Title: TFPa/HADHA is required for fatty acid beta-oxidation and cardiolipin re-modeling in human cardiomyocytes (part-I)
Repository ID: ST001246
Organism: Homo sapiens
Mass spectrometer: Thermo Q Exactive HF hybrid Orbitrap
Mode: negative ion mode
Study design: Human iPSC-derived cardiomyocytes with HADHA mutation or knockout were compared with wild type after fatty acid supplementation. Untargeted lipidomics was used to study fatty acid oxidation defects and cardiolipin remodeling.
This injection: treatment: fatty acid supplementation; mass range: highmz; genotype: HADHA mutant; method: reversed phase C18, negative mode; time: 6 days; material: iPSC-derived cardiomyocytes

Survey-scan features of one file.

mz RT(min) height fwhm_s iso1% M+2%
1673.9885 8.67 2.8e4 5 122 -
1593.9908 8.67 2.3e4 5 - -
1625.9250 8.68 1.8e4 3 - -
1606.0027 8.69 1.4e5 5 - -
1501.7863 8.69 2.5e4 5 - -
1608.9776 8.69 1.0e5 5 79 -
1486.9828 8.69 8.3e4 6 - -
1434.9897 8.69 8.1e4 5 - -
1395.9305 8.69 7.6e4 6 - -
1599.9855 8.69 6.5e4 5 - -
1591.9858 8.69 4.7e4 4 97 -
1479.9039 8.69 3.4e4 4 115 -
1455.9734 8.69 3.2e4 5 - -
1627.9795 8.69 2.9e4 4 - -
1652.1770 8.69 2.0e4 3 - -
1703.9610 8.69 1.9e4 4 - -
1503.2421 8.70 1.7e4 3 - -
1604.9389 8.70 2.9e4 6 - -
1691.9718 8.70 1.8e4 6 74 -
1607.0034 8.70 1.3e5 5 - -
1456.9774 8.70 2.8e4 5 - -
1481.9027 8.70 2.4e4 5 61 -
1296.8849 8.71 7.9e4 7 - -
1403.9762 8.71 5.3e4 5 - -
1586.9818 8.71 5.2e4 6 - -
1689.0095 8.71 4.9e4 4 - -
1667.9486 8.71 3.5e4 6 - -
1443.9296 8.71 3.1e4 5 - -
1629.9753 8.71 2.5e4 3 - -
1675.9900 8.71 1.9e4 3 - -
1433.9862 8.71 9.1e4 6 - -
1607.9995 8.71 8.9e4 5 - -
1681.9854 8.71 3.6e4 6 96 -
1444.9369 8.71 3.2e4 5 - -
1576.9387 8.71 2.6e4 6 - -
1279.1022 8.71 1.7e4 1 - -
1297.8887 8.72 6.0e4 4 46 16
1271.8739 8.72 3.9e4 4 - -
1588.9224 8.72 3.8e4 2 - -
1561.1244 8.72 3.8e4 8 - -
1666.9418 8.72 3.1e4 7 - -
1294.8690 8.72 2.8e4 8 - -
1690.0022 8.72 2.3e4 5 - -
1629.9479 8.72 2.2e4 2 - -
1488.9843 8.72 2.1e4 6 - -
1565.8797 8.72 2.6e4 2 - -
1563.8788 8.72 2.5e4 2 - -
1597.9565 8.73 5.0e4 5 - -
1694.9616 8.73 2.3e4 2 - -
1280.1007 8.73 1.8e4 4 - -
1505.9215 8.73 1.4e5 5 97 -
1629.9272 8.73 2.2e4 1 - -
1779.9543 8.73 1.9e4 4 - -
1592.2096 8.73 1.8e4 3 - -
1510.9496 8.74 8.0e4 5 - -
1611.9740 8.74 7.2e4 5 86 -
1270.8685 8.74 4.9e4 6 - -
1409.9784 8.74 4.4e4 9 - -
1662.9786 8.74 2.9e4 2 - -
1669.9387 8.74 2.6e4 5 74 75
1272.8749 8.74 2.3e4 5 - -
1426.8168 8.74 2.1e4 2 - -
1715.9372 8.74 1.9e4 2 - -
1411.9764 8.74 1.8e4 3 - -
1607.9710 8.74 2.8e4 2 - -
1697.9340 8.74 1.8e4 2 - -
1736.9488 8.75 1.7e4 2 - -
1598.9499 8.75 4.8e4 4 - -
1458.1987 8.75 2.2e4 1 - -
1311.8678 8.76 4.2e4 4 24 -
1630.9235 8.76 3.0e4 4 - -
1620.9341 8.76 2.4e4 4 - -
1700.9431 8.76 2.2e4 1 - -
1594.9350 8.76 2.2e4 1 - -
1646.9475 8.76 2.1e4 2 - -
1673.9172 8.76 2.0e4 2 - -
1518.9589 8.76 1.8e4 3 - -
1515.9480 8.77 9.0e4 6 96 56
1284.8477 8.77 7.3e4 4 - -
1511.9559 8.77 7.1e4 5 55 102
1569.9432 8.77 5.5e4 6 - -
1426.7779 8.77 5.4e4 4 - -
1605.9522 8.77 4.6e4 2 - -
1610.9395 8.77 4.4e4 2 - -
1410.9869 8.77 3.7e4 4 - -
1661.9713 8.77 3.1e4 4 - -
1680.9606 8.77 2.9e4 5 - -
1650.1761 8.77 2.7e4 2 - -
1423.3744 8.78 1.1e5 3 - -
1614.9419 8.78 1.0e5 10 82 -
1633.9684 8.78 9.7e4 7 - -
1705.9716 8.78 6.3e4 2 - -
1589.9024 8.78 6.0e4 5 - -
1435.9980 8.78 5.8e4 2 99 -
1591.9019 8.78 5.4e4 1 - -
1310.8609 8.78 5.2e4 4 - -
1525.9166 8.78 5.2e4 4 - -
1655.9527 8.78 5.1e4 4 84 -
1575.9071 8.78 5.0e4 2 - -
1608.9307 8.78 5.0e4 3 - -
1713.9547 8.78 4.8e4 1 - -
1636.9476 8.78 4.6e4 1 - -
1626.9668 8.78 4.2e4 5 - -
1695.9467 8.78 4.0e4 2 - -
1538.9749 8.78 1.2e5 5 - -
1458.4656 8.78 4.6e4 2 - -
1570.9428 8.78 3.8e4 5 - -
1528.9308 8.78 3.0e4 5 - -
1322.9044 8.78 2.1e4 3 - -
1639.9924 8.79 1.0e5 2 - -
1567.9448 8.79 6.9e4 5 - -
1590.9057 8.79 6.3e4 5 - -
1526.9172 8.79 4.6e4 3 - -
1692.9590 8.79 2.1e4 3 - -
1429.3761 8.79 2.2e4 3 - -
1222.9140 8.80 3.8e4 2 - -
1491.9462 8.80 8.9e4 5 70 -
1609.9514 8.80 5.1e4 4 - -
1563.1262 8.80 4.4e4 1 - -
1646.9465 8.80 4.2e4 2 - -
1475.4908 8.80 4.0e4 4 - -
1463.4754 8.80 3.7e4 2 60 -
1489.9465 8.80 1.4e5 6 - -
1451.7195 8.80 1.3e5 5 - -
1571.9496 8.80 1.2e5 7 104 -
1452.2717 8.80 1.1e5 5 269 -
1618.9504 8.80 8.3e4 7 - -
1285.8487 8.80 6.7e4 4 26 -
1654.9508 8.80 5.0e4 1 - -
1552.9401 8.81 1.2e5 4 76 -
1453.8304 8.81 1.2e5 5 - -
1491.0267 8.81 7.4e4 3 - -
1452.3329 8.81 6.9e4 3 - -
1568.9440 8.81 6.6e4 6 - -
1502.1539 8.81 6.4e4 5 93 -
1601.0050 8.81 5.9e4 5 - -
1436.9730 8.81 5.7e4 4 - -
1719.9821 8.81 5.4e4 2 105 -
1451.6616 8.81 5.0e4 6 - -
1591.2009 8.81 4.9e4 1 - -
1706.9705 8.82 6.2e4 3 - -
1408.9469 8.82 3.5e4 4 - -
1573.9012 8.82 4.7e4 3 - -
1592.9050 8.82 3.7e4 3 - -
1297.8906 8.83 6.8e4 4 - -
1474.4749 8.83 4.4e4 2 - -
1610.9444 8.83 3.9e4 3 - -
1634.9575 8.84 5.3e4 3 - -
1607.9309 8.84 3.9e4 1 - -
1562.1275 8.84 3.6e4 3 - -
1574.9062 8.84 5.3e4 6 - -
1483.9936 8.84 4.8e4 2 92 -
1619.9404 8.84 4.7e4 11 - -
1589.8937 8.84 4.0e4 4 - -
1503.1502 8.84 3.7e4 3 81 -
1617.9229 8.84 1.1e5 5 - -
1613.9361 8.84 1.0e5 6 - -
1600.0098 8.84 7.5e4 8 - -
1602.0148 8.84 4.7e4 6 - -
1660.9674 8.84 4.2e4 3 - -
1485.4777 8.84 3.3e4 4 - -
1253.9640 8.84 2.6e4 1 - -
1252.9616 8.85 2.5e4 2 - -
1691.9394 8.85 2.5e4 1 96 -
1647.9536 8.85 2.3e4 1 - -
1445.9454 8.85 1.8e4 2 - -
1223.9108 8.86 3.7e4 7 - -
1526.9165 8.86 3.3e4 2 - -
1639.9696 8.86 9.7e4 3 93 71
1568.9876 8.86 8.1e4 5 - -
1643.9423 8.86 5.3e4 6 - -
1653.9517 8.86 4.6e4 2 104 -
1278.9788 8.86 4.3e4 3 113 68
1645.9459 8.86 4.0e4 9 - -
1479.2346 8.86 3.9e4 4 - -
1636.9422 8.86 3.9e4 4 - -
1659.9872 8.86 3.8e4 5 - -
1593.9311 8.86 3.4e4 3 86 -
1695.9506 8.86 2.9e4 1 - -
1736.9592 8.86 2.8e4 2 - -
1717.9420 8.86 2.3e4 3 - -
1576.9864 8.86 8.9e4 6 140 107
1616.9187 8.86 8.1e4 7 - -
1603.9774 8.86 4.8e4 5 - -
1484.9868 8.86 3.9e4 4 - -
1597.9661 8.86 3.8e4 2 - -
1564.9708 8.86 3.7e4 4 - -
1569.9684 8.86 3.6e4 1 - -
1651.9796 8.86 3.4e4 1 - -
1666.9634 8.86 3.1e4 2 - -
1270.8696 8.86 2.6e4 3 - -
1661.9664 8.87 3.5e4 7 - -
1590.9005 8.87 3.1e4 3 - -
1698.9367 8.87 2.8e4 3 149 77
1696.9409 8.87 1.9e4 1 - -
1735.9555 8.88 2.4e4 2 - -
1595.9348 8.88 2.1e4 2 - -
1271.8744 8.88 2.0e4 1 - -
1627.9392 8.88 1.7e4 2 - -
1607.9555 8.88 1.7e4 1 - -
